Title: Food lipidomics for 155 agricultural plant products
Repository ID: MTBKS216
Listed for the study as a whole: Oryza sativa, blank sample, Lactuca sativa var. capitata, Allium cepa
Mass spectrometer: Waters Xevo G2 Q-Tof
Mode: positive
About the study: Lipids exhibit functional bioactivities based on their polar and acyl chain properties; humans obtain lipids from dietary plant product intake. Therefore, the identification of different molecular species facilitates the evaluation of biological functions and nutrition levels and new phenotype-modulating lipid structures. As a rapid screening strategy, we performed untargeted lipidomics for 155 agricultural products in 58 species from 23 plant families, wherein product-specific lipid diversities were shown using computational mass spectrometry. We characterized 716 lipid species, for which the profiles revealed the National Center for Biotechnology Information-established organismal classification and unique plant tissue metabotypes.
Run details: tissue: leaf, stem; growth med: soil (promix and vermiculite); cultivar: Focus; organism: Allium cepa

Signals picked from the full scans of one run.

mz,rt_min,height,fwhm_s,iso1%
916.8772,10.85,4.0e2,2,-
1234.1048,10.86,6.8e2,3,-
988.9090,10.86,3.4e2,4,-
190.9660,10.87,3.0e2,2,-
988.9569,10.87,3.7e2,3,-
170.1298,10.88,9.8e2,8,-
783.5719,10.88,4.4e2,2,-
873.5649,10.88,4.3e2,1,-
167.0350,10.88,4.3e2,3,-
677.7109,10.88,9.4e2,2,-
951.8841,10.88,3.3e2,2,-
995.9135,10.88,2.8e2,3,-
715.5142,10.88,3.8e2,2,-
167.0306,10.88,3.5e2,3,-
279.1642,10.88,2.8e2,5,-
955.9088,10.89,1.4e3,5,-
279.1602,10.89,5.0e2,10,-
716.5011,10.89,4.7e2,1,-
758.5662,10.89,4.1e2,4,-
690.5055,10.89,7.6e2,4,-
893.5476,10.89,6.2e2,2,-
371.3087,10.89,3.0e2,2,-
695.7438,10.90,8.2e2,6,42
996.9178,10.90,3.1e2,3,-
916.8574,10.90,2.8e2,2,-
392.2901,10.90,7.5e2,2,-
1045.7620,10.90,3.1e2,3,-
905.8742,10.90,3.0e2,3,-
942.8980,10.91,4.3e2,2,-
872.5745,10.91,9.7e2,9,-
782.5726,10.91,5.6e2,3,-
171.1455,10.91,4.0e2,3,-
995.9348,10.91,3.5e2,2,-
118.0897,10.91,3.3e2,3,-
241.1991,10.91,2.8e2,3,-
895.5311,10.91,2.7e2,2,-
914.8674,10.92,9.8e2,5,-
956.8931,10.92,7.8e2,4,-
956.9207,10.92,4.8e2,3,-
735.7680,10.92,3.3e2,1,-
169.1280,10.92,2.7e2,3,-
894.5501,10.93,3.5e2,2,-
207.1550,10.93,3.1e2,2,-
678.7206,10.93,2.6e2,2,-
915.8710,10.94,7.2e2,4,-
980.9212,10.94,5.7e2,2,74
427.3683,10.94,3.0e2,1,-
139.1271,10.94,2.8e2,3,-
171.1558,10.94,3.4e2,2,-
573.4828,10.94,2.6e2,2,-
872.6103,10.94,4.2e2,2,-
957.9003,10.95,2.8e2,2,-
904.8949,10.95,5.5e2,2,-
167.0329,10.95,5.0e2,1,-
916.8837,10.95,3.2e2,2,-
419.3109,10.95,2.7e2,2,-
692.5129,10.95,2.6e2,2,-
1248.0792,10.96,4.3e2,3,-
688.4864,10.96,3.4e2,4,58
279.1544,10.96,2.9e2,4,-
714.4986,10.96,6.5e2,4,40
241.2047,10.96,3.9e2,4,-
673.4638,10.96,2.6e2,2,-
759.5656,10.97,3.8e2,2,-
139.1234,10.97,3.2e2,4,-
536.4422,10.97,3.1e2,6,-
149.9304,10.97,8.0e2,6,-
695.7487,10.97,7.5e2,2,-
782.5694,10.97,6.0e2,1,-
1247.0730,10.98,4.4e2,6,-
111.0927,10.98,4.1e2,5,-
871.5624,10.98,1.0e3,3,-
758.5699,10.98,4.8e2,3,-
691.4979,10.98,2.7e2,2,-
893.5352,10.99,7.7e2,2,-
976.9112,10.99,2.8e2,2,-
892.5326,11.00,5.8e2,1,-
129.1026,11.00,5.1e2,5,-
977.9017,11.01,3.4e2,2,-
121.1245,11.01,3.0e2,3,-
170.1303,11.01,9.9e2,3,-
758.5418,11.01,3.4e2,2,-
690.5139,11.01,3.4e2,2,-
714.5003,11.01,4.1e2,2,-
688.4863,11.01,3.6e2,3,-
188.9562,11.02,5.9e2,2,-
427.3612,11.02,4.5e2,2,-
338.3538,11.02,4.9e2,2,-
758.5867,11.03,3.7e2,2,-
756.5497,11.04,2.6e2,2,-
872.5651,11.04,5.4e2,3,-
118.0872,11.04,3.7e2,5,-
714.5124,11.05,5.7e2,2,-
241.2043,11.05,4.7e2,3,-
536.4326,11.06,5.1e2,4,-
894.5439,11.06,4.7e2,8,-
758.5610,11.07,4.8e2,2,-
714.4987,11.08,4.2e2,2,-
940.8889,11.08,2.6e2,4,-
391.2829,11.08,1.5e3,8,-
413.2704,11.08,3.2e2,2,-
149.9322,11.09,1.1e3,13,-
715.5116,11.09,3.1e2,4,-
893.5476,11.10,4.0e2,3,-
695.4547,11.10,3.1e2,3,-
241.1995,11.10,5.7e2,2,-
427.3822,11.10,2.8e2,2,-
758.5718,11.11,5.4e2,4,-
716.5193,11.11,3.2e2,1,-
118.0831,11.11,4.3e2,1,-
994.9274,11.12,4.5e2,5,-
688.4758,11.12,3.0e2,2,-
536.4396,11.12,4.8e2,5,-
111.0951,11.12,6.4e2,1,-
279.1614,11.13,4.8e2,3,-
198.1563,11.13,8.5e2,1,-
129.1031,11.14,6.0e2,4,-
783.5740,11.14,2.6e2,4,-
167.0351,11.14,5.4e2,4,-
338.3388,11.14,4.6e2,5,-
190.9600,11.15,8.4e2,2,-
871.5893,11.15,6.7e2,2,-
892.5288,11.15,3.6e2,1,-
714.5290,11.15,3.2e2,3,-
183.1508,11.15,2.6e2,2,-
199.1666,11.16,3.4e2,2,-
167.0304,11.16,3.4e2,2,-
715.4918,11.16,3.0e2,2,-
537.4383,11.16,2.8e2,2,-
759.5747,11.16,2.7e2,1,-
114.0907,11.16,2.6e2,3,-
690.5169,11.17,4.8e2,2,65
995.9323,11.17,3.9e2,1,-
207.1621,11.17,3.7e2,2,-
872.5857,11.17,5.8e2,6,-
147.9322,11.18,1.1e3,12,-
156.1109,11.18,4.8e2,1,-
118.0846,11.18,3.2e2,3,-
391.2859,11.19,1.2e3,2,-
892.5281,11.19,2.9e2,2,-
893.5325,11.20,5.9e2,3,-
188.9581,11.20,8.7e2,3,-
907.5154,11.20,3.2e2,1,-
695.4588,11.20,2.9e2,3,-
714.5101,11.21,5.2e2,4,-
871.5948,11.21,3.9e2,3,-
413.2605,11.21,2.9e2,2,-
873.5815,11.21,3.9e2,2,-
183.1017,11.22,6.5e2,2,-
169.1276,11.22,4.2e2,2,-
894.5346,11.22,4.1e2,4,89
981.7574,11.22,3.0e2,1,-
111.0926,11.22,4.4e2,2,-
688.4977,11.22,3.4e2,4,-
449.3388,11.23,6.2e2,2,-
714.4841,11.23,3.7e2,4,-
427.3900,11.23,2.7e2,2,-
139.0397,11.25,2.7e2,2,-
758.5544,11.25,4.6e2,2,-
690.5151,11.25,4.4e2,1,-
894.9022,11.25,4.2e2,2,-
715.5062,11.25,7.0e2,1,-
688.4817,11.25,5.4e2,2,-
392.2866,11.25,3.9e2,4,-
209.0844,11.25,3.0e2,2,-
121.1222,11.26,3.5e2,2,-
188.9601,11.26,7.9e2,4,-
171.1327,11.27,3.0e2,3,-
893.5176,11.27,3.6e2,2,-
171.1545,11.27,3.0e2,2,-
894.8814,11.28,5.1e2,3,-
758.5609,11.28,3.9e2,4,43
893.5366,11.29,4.4e2,5,-
118.0870,11.29,4.0e2,7,-
697.4747,11.29,3.4e2,2,-
872.5799,11.30,7.6e2,3,-
691.4978,11.30,3.6e2,2,-
892.8826,11.31,9.0e2,1,-
167.0351,11.31,7.3e2,2,-
894.5359,11.31,3.9e2,1,-
715.5256,11.31,3.6e2,2,-
688.5013,11.31,3.5e2,2,-
169.1221,11.31,4.8e2,2,-
893.8656,11.32,5.8e2,1,-
782.5772,11.32,3.0e2,2,-
199.1738,11.32,2.6e2,2,-
783.5677,11.32,3.8e2,2,-
241.2080,11.33,4.1e2,2,-
871.5774,11.33,9.8e2,7,-
190.9589,11.33,9.0e2,7,-
279.1559,11.33,4.0e2,5,-
392.2865,11.33,4.0e2,2,-
1195.1392,11.33,3.4e2,4,-
714.4924,11.34,5.0e2,2,-
893.5352,11.34,4.9e2,1,-
338.3403,11.34,4.8e2,2,-
207.1620,11.34,2.6e2,3,-
536.4248,11.34,4.9e2,2,-
892.8900,11.35,3.8e2,3,-
147.9314,11.36,1.2e3,4,-
170.1297,11.36,1.3e3,23,-
147.9343,11.36,8.5e2,6,-
894.5385,11.36,3.2e2,2,-
942.9416,11.36,2.6e2,3,-
688.4941,11.37,3.0e2,2,-
1196.1131,11.37,6.0e2,2,-
691.4977,11.37,2.6e2,3,-
1195.0666,11.38,3.3e2,3,-
1286.0076,11.39,6.0e2,3,-
695.4641,11.39,3.6e2,5,-
139.0429,11.39,3.2e2,2,-
149.9243,11.39,2.7e2,2,-
690.5121,11.39,5.7e2,7,-
893.5205,11.39,3.6e2,2,-
279.1696,11.40,3.2e2,2,-
147.9262,11.40,5.6e2,3,-
131.0325,11.40,3.2e2,2,-
130.0502,11.40,2.7e2,5,-
207.1587,11.41,2.8e2,5,-
952.5817,11.41,2.7e2,3,-
393.2906,11.41,2.7e2,4,-
1195.1333,11.42,9.3e2,2,60
871.5635,11.42,8.8e2,3,-
1284.0121,11.42,4.0e2,3,-
149.9304,11.42,1.1e3,3,-
893.5534,11.42,8.8e2,3,38
171.1469,11.42,4.9e2,5,-
129.1009,11.42,3.9e2,3,-
536.4396,11.42,3.6e2,4,-
688.4866,11.43,3.0e2,2,-
392.2736,11.43,2.8e2,4,-
872.5767,11.44,8.6e2,2,20
279.1604,11.44,3.9e2,2,-
758.5773,11.44,3.7e2,2,-
338.3376,11.44,5.1e2,2,22
1196.1547,11.44,4.0e2,3,-
451.4762,11.45,2.8e2,3,-
188.9590,11.45,1.4e3,3,-
149.9336,11.46,8.1e2,2,-
872.5642,11.46,5.1e2,2,-
782.5620,11.46,4.4e2,6,-
722.7671,11.46,3.7e2,2,-
673.4782,11.47,5.3e2,2,-
691.5111,11.47,5.1e2,3,-
758.5557,11.47,4.3e2,1,-
690.5250,11.47,3.9e2,4,-
688.4823,11.47,3.0e2,2,-
719.4665,11.47,2.8e2,1,-
871.5823,11.48,8.2e2,5,-
392.2904,11.48,5.7e2,5,-
716.5300,11.48,4.8e2,3,-
167.0319,11.48,3.5e2,3,-
893.5859,11.48,3.2e2,3,-
1196.1238,11.49,3.4e2,3,-
241.2017,11.49,5.1e2,4,-
207.1609,11.50,3.8e2,2,-
894.5555,11.50,3.4e2,4,-
932.9045,11.50,3.2e2,5,-
907.5309,11.50,3.5e2,2,-
714.4995,11.51,9.7e2,2,-
545.3570,11.51,3.1e2,2,-
690.4962,11.51,5.5e2,3,-
688.5124,11.51,3.6e2,2,-
147.9306,11.52,1.0e3,6,-
942.8889,11.52,4.8e2,2,-
758.5607,11.52,3.7e2,2,70
147.9341,11.52,6.4e2,4,-
723.7877,11.52,5.4e2,4,-
241.2008,11.52,3.4e2,1,-
129.1019,11.52,4.8e2,2,-
188.9561,11.53,9.2e2,4,-
170.1321,11.53,7.4e2,4,-
118.0845,11.53,3.3e2,3,-
427.3781,11.53,2.6e2,1,-
413.2677,11.53,2.6e2,3,-
942.9319,11.54,4.9e2,2,-
188.9604,11.55,6.4e2,2,-
690.5186,11.55,6.3e2,5,-
338.3494,11.55,4.2e2,1,-
199.1716,11.55,2.9e2,3,-
149.9310,11.55,9.5e2,4,-
695.4561,11.55,3.0e2,3,-
942.9102,11.55,4.1e2,4,-
714.5284,11.55,2.6e2,3,-
714.5139,11.56,5.2e2,3,-
241.1972,11.56,3.9e2,2,-
723.7583,11.56,3.2e2,3,-
118.0871,11.56,2.9e2,4,-
167.0335,11.57,4.9e2,1,-
149.9269,11.57,7.8e2,2,-
722.7775,11.58,8.6e2,5,-
690.5023,11.58,5.5e2,2,-
391.2820,11.58,1.4e3,3,-
392.2903,11.58,4.0e2,3,-
147.9304,11.59,1.1e3,6,-
279.1560,11.59,4.2e2,2,-
338.3430,11.60,4.6e2,2,-
129.1001,11.61,5.0e2,4,-
714.4898,11.61,2.7e2,2,-
118.0862,11.62,4.3e2,4,-
536.4443,11.62,3.7e2,2,-
872.5939,11.62,5.6e2,2,-
392.2740,11.62,2.8e2,2,-
241.2036,11.63,4.4e2,3,-
207.1568,11.63,3.7e2,2,-
893.5503,11.63,4.7e2,9,76
759.5715,11.63,2.7e2,3,-
722.7663,11.64,4.1e2,2,-
712.4836,11.64,2.6e2,2,-
907.5213,11.64,2.9e2,2,-
167.0296,11.65,4.5e2,4,-
114.0904,11.65,3.7e2,1,-
871.5836,11.66,7.7e2,2,-
714.5035,11.66,3.6e2,4,-
535.4364,11.66,2.9e2,2,-
714.5189,11.67,6.5e2,2,-
968.9423,11.67,4.3e2,2,-
167.0348,11.67,3.5e2,4,-
392.2902,11.67,3.3e2,2,-
688.4904,11.68,3.1e2,6,-
892.5395,11.68,3.9e2,2,-
782.5663,11.68,6.7e2,2,-
575.5034,11.68,2.6e2,3,-
871.5685,11.69,7.1e2,2,-
338.3363,11.69,4.0e2,2,-
690.5127,11.69,5.2e2,5,-
782.5776,11.69,5.1e2,5,-
241.2023,11.70,6.1e2,2,-
892.5600,11.70,2.7e2,2,-
188.9595,11.71,1.2e3,3,-
171.1514,11.71,3.7e2,2,-
156.1083,11.71,3.1e2,2,-
688.4841,11.71,3.8e2,2,-
118.0840,11.71,3.0e2,3,-
759.5633,11.72,4.7e2,2,-
691.5044,11.72,5.4e2,2,-
894.5388,11.73,4.4e2,3,-
690.4983,11.73,3.9e2,4,-
758.5589,11.73,3.6e2,3,-
169.1350,11.73,2.7e2,2,-
892.5434,11.73,2.6e2,1,-
199.1688,11.74,6.1e2,3,-
139.1202,11.74,3.0e2,1,-
392.2799,11.75,5.0e2,3,-
129.1006,11.75,3.7e2,2,-
872.5811,11.76,5.2e2,3,-
783.5708,11.76,3.0e2,2,-
894.5467,11.76,2.7e2,5,-
158.1523,11.77,5.3e2,2,-
536.4349,11.77,4.3e2,3,-
111.0920,11.77,3.8e2,6,-
892.5202,11.77,3.1e2,2,-
691.5214,11.77,2.7e2,1,51
170.1289,11.77,1.0e3,17,-
907.4997,11.77,3.0e2,2,-
171.1479,11.78,4.4e2,4,-
167.0326,11.78,3.1e2,3,-
872.5733,11.79,5.5e2,2,-
690.5129,11.79,4.4e2,3,-
714.5198,11.79,4.4e2,3,-
782.5749,11.79,4.8e2,4,-
536.4424,11.79,4.0e2,1,-
190.9560,11.80,6.6e2,3,-
241.2014,11.80,3.1e2,1,-
893.5640,11.80,4.8e2,2,-
758.5729,11.81,4.9e2,3,-
690.4814,11.81,4.7e2,2,-
125.1076,11.81,3.8e2,3,-
139.1194,11.81,3.1e2,2,-
167.0355,11.81,3.9e2,5,-
536.4267,11.81,3.4e2,1,-
129.1030,11.82,3.4e2,6,-
714.5006,11.82,6.2e2,2,-
241.1893,11.82,4.7e2,1,-
689.5166,11.83,3.3e2,2,-
279.1558,11.83,3.1e2,4,-
871.5644,11.84,8.2e2,2,-
427.3770,11.84,3.3e2,2,-
167.0331,11.85,4.6e2,6,-
688.4917,11.85,4.5e2,2,-
183.1476,11.85,3.0e2,2,-
575.5014,11.85,2.7e2,4,-
391.2746,11.85,8.9e2,2,-
392.2860,11.85,5.3e2,7,-
893.5410,11.85,3.6e2,1,-
695.4662,11.85,3.4e2,4,-
758.5789,11.86,5.0e2,2,52
207.1589,11.86,3.6e2,3,-
782.5512,11.87,4.8e2,1,-
111.0897,11.87,2.8e2,2,-
782.5753,11.88,3.8e2,3,-
118.0836,11.88,3.7e2,5,-
691.5224,11.88,2.6e2,1,-
129.0991,11.89,7.6e2,2,-
190.9553,11.89,6.8e2,3,-
149.9349,11.89,6.7e2,4,-
786.5869,11.89,3.8e2,1,-
871.5923,11.89,1.1e3,2,-
241.1993,11.89,4.1e2,4,-
121.1199,11.89,3.6e2,2,-
